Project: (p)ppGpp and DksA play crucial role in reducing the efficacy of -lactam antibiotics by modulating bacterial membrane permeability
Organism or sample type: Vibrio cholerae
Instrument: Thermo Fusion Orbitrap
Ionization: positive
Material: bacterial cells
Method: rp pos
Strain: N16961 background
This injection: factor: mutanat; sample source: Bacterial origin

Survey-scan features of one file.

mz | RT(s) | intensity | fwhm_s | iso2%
341.2664 | 561 | 9.6e3 | 82 | -
179.1066 | 563 | 3.9e4 | 7 | -
256.2636 | 563 | 3.6e4 | 9 | -
289.1412 | 563 | 3.0e4 | 5 | -
177.1274 | 563 | 1.7e4 | 12 | -
372.3190 | 563 | 1.1e4 | 51 | -
214.2529 | 566 | 4.0e4 | 5 | -
291.1944 | 566 | 1.9e4 | 9 | -
225.1486 | 568 | 2.6e4 | 25 | -
333.3000 | 568 | 1.2e4 | 411 | -
257.1147 | 570 | 2.6e4 | 19 | -
263.0562 | 572 | 1.8e4 | 16 | -
454.2928 | 572 | 1.2e4 | 16 | -
175.1118 | 573 | 2.8e4 | 5 | -
321.1307 | 573 | 2.4e4 | 7 | -
165.1274 | 573 | 1.5e4 | 25 | -
442.2564 | 573 | 1.5e4 | 7 | -
175.9852 | 573 | 9.4e3 | 9 | -
123.1169 | 573 | 8.4e3 | 23 | -
151.0452 | 573 | 8.1e3 | 14 | -
120.0198 | 573 | 7.6e3 | 16 | -
217.1224 | 575 | 4.2e4 | 7 | -
201.1250 | 575 | 3.4e4 | 12 | -
255.0588 | 575 | 2.4e4 | 11 | -
227.2005 | 575 | 2.2e4 | 16 | -
478.3680 | 575 | 2.0e4 | 18 | -
162.9913 | 575 | 1.7e4 | 21 | -
451.1646 | 575 | 1.6e4 | 11 | -
850.4427 | 575 | 1.3e4 | 14 | -
540.4471 | 575 | 1.1e4 | 11 | -
496.4208 | 575 | 1.1e4 | 7 | -
545.4025 | 575 | 1.0e4 | 9 | -
589.4287 | 575 | 8.4e3 | 11 | -
271.1304 | 577 | 2.9e4 | 25 | -
407.3016 | 577 | 2.4e4 | 11 | -
325.2714 | 577 | 2.2e4 | 12 | -
457.3499 | 577 | 1.4e4 | 12 | -
277.0719 | 577 | 1.2e4 | 14 | -
501.3762 | 577 | 9.7e3 | 11 | -
219.1372 | 577 | 9.3e3 | 14 | -
343.1316 | 577 | 7.5e3 | 35 | -
121.0165 | 577 | 6.9e3 | 18 | -
379.2815 | 579 | 1.4e4 | 19 | -
141.0910 | 579 | 1.1e4 | 9 | -
227.1643 | 579 | 1.1e4 | 9 | -
172.1696 | 580 | 4.0e4 | 9 | -
135.0805 | 580 | 2.9e4 | 7 | -
303.2893 | 580 | 1.2e4 | 11 | -
283.1895 | 580 | 8.2e3 | 11 | -
203.1406 | 582 | 2.5e4 | 9 | -
221.1172 | 582 | 2.4e4 | 9 | -
189.1274 | 582 | 1.1e4 | 11 | -
448.1165 | 582 | 8.8e3 | 14 | -
452.2774 | 584 | 3.6e4 | 21 | -
273.1099 | 584 | 3.0e4 | 11 | -
791.4809 | 584 | 2.2e4 | 57 | -
467.2771 | 584 | 8.1e3 | 14 | -
272.2583 | 586 | 4.0e4 | 5 | -
237.1459 | 586 | 1.9e4 | 12 | -
435.4422 | 586 | 1.2e4 | 12 | -
253.1799 | 586 | 1.0e4 | 11 | -
242.2478 | 587 | 2.1e4 | 9 | -
505.2535 | 587 | 2.1e4 | 25 | -
823.4827 | 587 | 1.9e4 | 28 | -
806.4182 | 587 | 1.8e4 | 44 | -
845.4638 | 587 | 1.6e4 | 32 | -
270.2791 | 589 | 3.2e4 | 16 | -
386.2262 | 589 | 2.7e4 | 46 | -
162.9912 | 589 | 1.5e4 | 11 | -
187.1117 | 589 | 1.3e4 | 16 | -
150.1125 | 591 | 3.2e4 | 163 | -
357.1470 | 591 | 1.3e4 | 46 | -
237.1851 | 591 | 1.2e4 | 18 | -
328.3210 | 593 | 2.4e4 | 12 | -
253.1412 | 593 | 2.3e4 | 12 | -
378.7411 | 593 | 1.4e4 | 30 | -
206.1023 | 593 | 1.3e4 | 80 | -
223.2057 | 593 | 9.8e3 | 46 | -
231.1591 | 593 | 8.0e3 | 11 | -
457.8230 | 594 | 3.2e4 | 7 | -
460.3010 | 594 | 1.8e4 | 7 | -
754.4786 | 594 | 1.7e4 | 30 | -
168.9803 | 594 | 1.5e4 | 85 | -
297.0826 | 594 | 1.4e4 | 30 | -
665.5330 | 594 | 9.6e3 | 7 | -
203.1067 | 594 | 8.7e3 | 18 | -
202.0331 | 594 | 7.9e3 | 12 | -
704.5228 | 596 | 2.9e4 | 39 | -
435.8100 | 596 | 2.7e4 | 9 | -
743.9835 | 596 | 2.0e4 | 28 | -
163.0794 | 596 | 1.9e4 | 71 | -
225.1850 | 596 | 1.7e4 | 32 | -
438.2876 | 596 | 1.6e4 | 7 | -
378.7469 | 596 | 1.3e4 | 55 | -
162.9912 | 596 | 1.3e4 | 11 | -
371.1628 | 596 | 1.1e4 | 67 | -
337.0747 | 596 | 1.1e4 | 9 | -
785.4636 | 596 | 9.5e3 | 12 | -
175.0358 | 596 | 6.9e3 | 16 | -
287.2007 | 598 | 3.9e4 | 7 | -
331.1881 | 598 | 3.5e4 | 7 | -
303.2893 | 598 | 3.5e4 | 9 | -
760.5780 | 598 | 3.4e4 | 9 | -
209.1536 | 598 | 2.6e4 | 12 | -
267.1565 | 598 | 2.6e4 | 14 | -
816.4468 | 598 | 2.0e4 | 35 | -
727.5072 | 598 | 1.7e4 | 34 | -
804.6044 | 598 | 1.6e4 | 7 | -
371.3631 | 598 | 1.4e4 | 14 | -
413.7970 | 598 | 1.4e4 | 7 | -
335.2195 | 598 | 1.3e4 | 18 | -
732.5171 | 598 | 1.1e4 | 7 | -
191.1795 | 598 | 9.8e3 | 9 | -
730.4735 | 598 | 8.3e3 | 11 | -
320.3162 | 600 | 2.4e4 | 9 | -
765.5324 | 600 | 2.0e4 | 9 | -
699.5256 | 600 | 1.9e4 | 7 | -
921.1731 | 600 | 1.6e4 | 12 | -
247.1694 | 600 | 1.4e4 | 18 | -
307.1903 | 600 | 1.2e4 | 65 | -
243.1955 | 600 | 1.0e4 | 21 | -
745.9714 | 600 | 8.8e3 | 16 | -
381.2613 | 602 | 3.4e4 | 9 | -
655.4992 | 602 | 3.0e4 | 7 | -
257.1512 | 602 | 2.3e4 | 7 | -
213.1849 | 602 | 2.0e4 | 28 | -
312.1967 | 602 | 1.3e4 | 21 | -
272.2042 | 602 | 1.1e4 | 30 | -
611.4729 | 603 | 4.1e4 | 9 | -
508.3398 | 603 | 3.3e4 | 9 | -
775.4206 | 603 | 3.3e4 | 55 | -
715.4523 | 603 | 2.6e4 | 69 | -
679.5104 | 603 | 2.5e4 | 35 | -
693.4700 | 603 | 2.1e4 | 53 | -
784.4974 | 603 | 1.6e4 | 32 | -
739.4500 | 603 | 1.4e4 | 67 | -
800.4751 | 603 | 1.4e4 | 48 | -
595.9197 | 603 | 1.3e4 | 12 | -
281.0483 | 603 | 1.2e4 | 138 | -
604.5380 | 603 | 9.7e3 | 46 | -
740.5184 | 605 | 4.1e4 | 42 | -
510.4154 | 605 | 3.9e4 | 11 | -
275.2008 | 605 | 2.6e4 | 19 | -
454.2928 | 605 | 1.8e4 | 28 | -
746.5700 | 605 | 1.7e4 | 57 | -
706.5017 | 605 | 1.7e4 | 30 | -
728.5102 | 605 | 1.5e4 | 25 | -
746.4942 | 605 | 1.3e4 | 55 | -
463.4734 | 605 | 1.3e4 | 16 | -
750.5372 | 605 | 1.2e4 | 60 | -
386.7259 | 605 | 1.2e4 | 30 | -
783.5143 | 605 | 1.1e4 | 41 | -
140.9525 | 605 | 7.9e3 | 14 | -
566.4415 | 607 | 3.7e4 | 9 | -
771.5148 | 607 | 3.6e4 | 55 | -
163.1118 | 607 | 3.4e4 | 19 | -
735.4958 | 607 | 3.2e4 | 23 | -
237.1850 | 607 | 3.1e4 | 11 | -
233.1539 | 607 | 1.6e4 | 18 | -
485.2874 | 607 | 1.3e4 | 48 | -
299.2581 | 607 | 1.2e4 | 25 | -
282.2792 | 607 | 8.7e3 | 16 | -
259.1905 | 609 | 2.7e4 | 14 | -
522.6485 | 609 | 2.3e4 | 7 | -
737.9850 | 609 | 2.2e4 | 46 | -
195.0876 | 609 | 8.6e3 | 19 | -
281.1723 | 610 | 3.6e4 | 11 | -
320.2924 | 610 | 3.4e4 | 9 | -
191.1431 | 610 | 3.1e4 | 9 | -
242.2478 | 610 | 2.2e4 | 7 | -
573.9068 | 610 | 2.1e4 | 12 | -
722.9896 | 610 | 1.6e4 | 32 | -
576.3843 | 610 | 1.3e4 | 9 | -
774.5277 | 610 | 1.1e4 | 53 | -
333.3001 | 610 | 9.6e3 | 23 | -
300.2897 | 612 | 3.3e4 | 19 | -
551.8936 | 612 | 2.4e4 | 14 | -
372.3471 | 612 | 1.7e4 | 9 | -
317.2112 | 612 | 1.2e4 | 30 | -
273.2425 | 612 | 9.3e3 | 55 | -
199.0941 | 612 | 8.5e3 | 58 | -
163.0390 | 614 | 3.7e4 | 7 | -
207.1744 | 614 | 3.3e4 | 46 | -
517.2798 | 614 | 2.9e4 | 7 | -
217.1587 | 614 | 2.5e4 | 12 | -
352.2483 | 614 | 2.1e4 | 7 | -
554.3713 | 614 | 1.3e4 | 14 | -
412.3786 | 616 | 3.7e4 | 12 | -
710.4967 | 616 | 1.4e4 | 60 | -
434.3607 | 616 | 1.4e4 | 7 | -
341.2665 | 616 | 1.3e4 | 39 | -
549.4162 | 616 | 1.3e4 | 12 | -
257.1360 | 616 | 1.0e4 | 27 | -
195.1743 | 617 | 2.8e4 | 9 | -
529.8806 | 617 | 2.7e4 | 12 | -
792.5746 | 617 | 1.5e4 | 37 | -
527.4029 | 617 | 1.3e4 | 9 | -
719.4722 | 617 | 1.2e4 | 25 | -
645.4490 | 617 | 1.0e4 | 32 | -
375.2870 | 619 | 3.9e4 | 9 | -
